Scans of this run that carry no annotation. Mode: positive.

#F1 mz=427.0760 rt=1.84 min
strong (>30%): 261.028 279.039 321.049
medium (5-30%): 158.997 170.997 189.007 201.007 219.018 237.027 243.017 265.023 273.028 291.039 427.076
weak (<5%): 82.879 98.977 174.992 177.007 182.996 205.002 231.018 297.050 309.047 321.084 333.049 337.406 351.059 374.840

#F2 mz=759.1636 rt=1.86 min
strong (>30%): 261.028 321.048 399.080 417.047 441.091
medium (5-30%): 58.961 121.092 128.850 139.989 146.844 178.197 273.004 279.039 287.338 291.038 333.050 351.061 381.069 427.197 435.057 487.411 510.036 541.974 552.016
weak (<5%): 53.973

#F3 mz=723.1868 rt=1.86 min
strong (>30%): 261.028 321.049 381.070 399.079 441.091
medium (5-30%): 58.049 61.051 85.896 151.805 156.818 239.092 240.023 279.038 291.040 333.051 337.412 351.059 357.895

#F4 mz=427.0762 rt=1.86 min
strong (>30%): 261.028 279.039
medium (5-30%): 170.996 189.007 201.007 219.017 243.017 265.023 273.029 291.038 321.049 351.060 427.075
weak (<5%): 72.041 112.037 158.996 174.956 409.082

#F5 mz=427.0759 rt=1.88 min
strong (>30%): 261.028 279.039 321.051
medium (5-30%): 170.998 182.997 189.007 201.008 219.018 243.017 265.023 291.039 307.010 337.397 351.058 376.752 385.963 427.078

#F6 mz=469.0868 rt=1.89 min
strong (>30%): 295.033 405.071 423.080
medium (5-30%): 72.016 185.012 249.028 267.038 277.023 319.034 337.355 337.390 387.060 405.123 441.091
weak (<5%): 74.961

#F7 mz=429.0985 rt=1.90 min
strong (>30%): 363.086 409.091
medium (5-30%): 191.029 209.040 255.045 277.050 303.065 323.024 345.076 361.071 365.083 383.047 391.080
weak (<5%): 171.023 189.034 221.283 235.041 262.243 285.055 297.008 315.019 371.221 381.094 429.099

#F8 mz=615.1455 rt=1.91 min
strong (>30%): 405.070 423.081 441.092
medium (5-30%): 301.852 319.035 337.348 337.382 387.060
weak (<5%): 54.013 59.032 86.876 188.065 236.822 385.294 493.048 547.613

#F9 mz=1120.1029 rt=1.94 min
strong (>30%): 453.008 495.019 597.051
medium (5-30%): 303.013 427.031 469.040 471.020 477.005 573.050 1085.073
weak (<5%): 195.028 277.034 451.028 513.029 579.043 615.060 954.051 1049.045 1067.067

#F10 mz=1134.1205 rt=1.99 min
strong (>30%): 495.019
medium (5-30%): 166.086 277.034 303.013 427.029 453.008 477.009 597.050
weak (<5%): 120.081 153.018 193.013 195.029 337.216 337.375 342.893 351.269 449.014 467.024 469.037 485.033 486.135 577.972 579.047 682.531 750.775 856.076 866.598 946.986

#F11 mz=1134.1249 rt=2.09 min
strong (>30%): 495.019
medium (5-30%): 277.033 303.014 337.347 453.009 597.050
weak (<5%): 88.979 193.014 195.028 274.195 276.986 337.311 422.655 469.040 477.009 485.037 492.968 637.344 690.332 811.389 918.272

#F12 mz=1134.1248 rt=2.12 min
strong (>30%): 495.020
medium (5-30%): 303.013 337.334 427.031 453.006 597.052 921.175 1047.520
weak (<5%): 195.029 201.113 220.831 391.662 433.490 789.432 811.102

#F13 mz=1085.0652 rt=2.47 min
strong (>30%): 453.008 495.019
medium (5-30%): 193.013 195.028 303.014 427.030 449.015 451.028 469.038 477.010 496.023 573.049 597.051
weak (<5%): 275.018 276.025 277.034 471.021 579.038 598.053 790.002

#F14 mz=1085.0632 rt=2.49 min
strong (>30%): 453.008 495.019
medium (5-30%): 195.029 303.014 427.029 449.013 469.042 471.020 477.008 496.022 573.052 597.048
weak (<5%): 193.013 276.025 277.034 393.027 406.756 451.029 470.049 501.249 579.039 583.333 598.057 736.617

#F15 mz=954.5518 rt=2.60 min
strong (>30%): 277.034 278.037 303.013 304.016 437.013 439.023 440.033 441.037 455.023 456.027 457.030 469.039 470.043 471.045 495.022
medium (5-30%): 276.026 438.016 451.028 452.034 494.045 496.023 497.025 507.049 517.040 519.045 535.054 536.054 537.057

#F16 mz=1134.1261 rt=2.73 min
strong (>30%): 453.008 495.019
medium (5-30%): 303.013 337.281 337.319 427.029 469.039 477.007 573.048 597.050
weak (<5%): 367.296 407.754 450.392

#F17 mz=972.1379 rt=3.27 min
strong (>30%): 153.018 277.034
medium (5-30%): 303.014 315.072
weak (<5%): 127.039 152.936 747.317

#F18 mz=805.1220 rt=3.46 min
strong (>30%): 153.018 277.034 278.037
medium (5-30%): 154.021 279.040 280.042 303.013 304.017
weak (<5%): 169.974 198.783 201.164 230.180 305.018 306.021 321.025 323.030 457.257 523.031 549.089

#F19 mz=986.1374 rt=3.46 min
strong (>30%): 153.018 277.034 303.013
medium (5-30%): 127.039 171.029 291.049 297.060 315.071 335.038 337.316 617.077
weak (<5%): 87.101 109.029 120.964 337.244 384.666 861.930

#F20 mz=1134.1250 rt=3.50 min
strong (>30%): 495.019
medium (5-30%): 303.013 453.008 477.010 597.050
weak (<5%): 153.018 193.013 195.029 277.033 421.019 427.031 449.014 451.030 469.040 485.037 579.040

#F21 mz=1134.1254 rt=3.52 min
strong (>30%): 495.019
medium (5-30%): 303.013 453.008 477.008 597.050
weak (<5%): 193.014 195.029 277.034 427.030 449.013 467.025 469.040 485.034 579.041

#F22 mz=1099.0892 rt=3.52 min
strong (>30%): 495.019
medium (5-30%): 193.013 195.028 303.013 453.009 477.018 485.032 597.048
weak (<5%): 80.006 116.152 300.996 302.005 315.710 320.253 350.893 449.017 570.968 579.042 691.259 712.022 775.407 918.798

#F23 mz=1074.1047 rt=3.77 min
strong (>30%): 399.035 425.013 439.029 455.024 469.039 495.019 505.040 535.052
medium (5-30%): 195.030 276.027 277.034 303.013 427.033 437.012 451.031 463.028 465.000 467.026 481.006 489.045 493.040 517.039 523.053 597.055 615.062 633.072
weak (<5%): 398.024 747.265

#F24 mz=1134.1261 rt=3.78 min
strong (>30%): 453.008 495.019
medium (5-30%): 303.013 427.030 469.042 471.020 485.033 573.050
weak (<5%): 175.207 193.013 195.029 261.039 276.026 277.035 287.980 437.012 439.030 451.029 455.020 477.006 517.041 566.608 597.055 857.770 1008.303

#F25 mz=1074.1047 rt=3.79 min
strong (>30%): 399.035 425.014 437.014 439.029 455.026 469.040 495.019 505.040 517.041 535.051
medium (5-30%): 275.018 276.027 277.035 303.014 421.017 443.033 451.030 467.023 471.035 481.005 489.044 493.040 523.050 553.062 561.027 597.045 615.060 633.073

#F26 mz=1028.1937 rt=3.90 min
strong (>30%): 153.018 277.034 303.013
medium (5-30%): 127.039
weak (<5%): 109.029 171.028 279.049 297.061 315.070 617.074

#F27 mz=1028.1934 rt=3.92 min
strong (>30%): 153.018 277.034 303.013
medium (5-30%): 127.039
weak (<5%): 81.034 109.029 255.048 275.018 297.061 315.070 321.024 617.075

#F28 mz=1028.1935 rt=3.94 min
strong (>30%): 153.018 277.034 303.013
medium (5-30%): 127.039
weak (<5%): 81.034 109.029 259.024 275.017 279.050 297.060 315.072 321.024 385.055 617.079

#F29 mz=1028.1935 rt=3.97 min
strong (>30%): 153.018 277.034
medium (5-30%): 127.039 303.013
weak (<5%): 81.034 109.029 297.060 315.070 321.023 385.055 617.077 937.089

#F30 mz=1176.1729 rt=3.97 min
strong (>30%): 495.019
medium (5-30%): 303.012 453.010 477.007 573.049 597.051
weak (<5%): 193.013 195.029 427.030 449.016 451.032 469.039 471.020 579.043

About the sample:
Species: Quercus suber
Instrument: Orbitrap Fusion
Study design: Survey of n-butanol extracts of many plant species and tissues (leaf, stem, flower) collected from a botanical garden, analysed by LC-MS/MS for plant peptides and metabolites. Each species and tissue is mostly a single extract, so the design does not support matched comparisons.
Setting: botanical garden, adult live plants
Material: leaf
Data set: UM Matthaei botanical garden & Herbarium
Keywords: Plant peptides
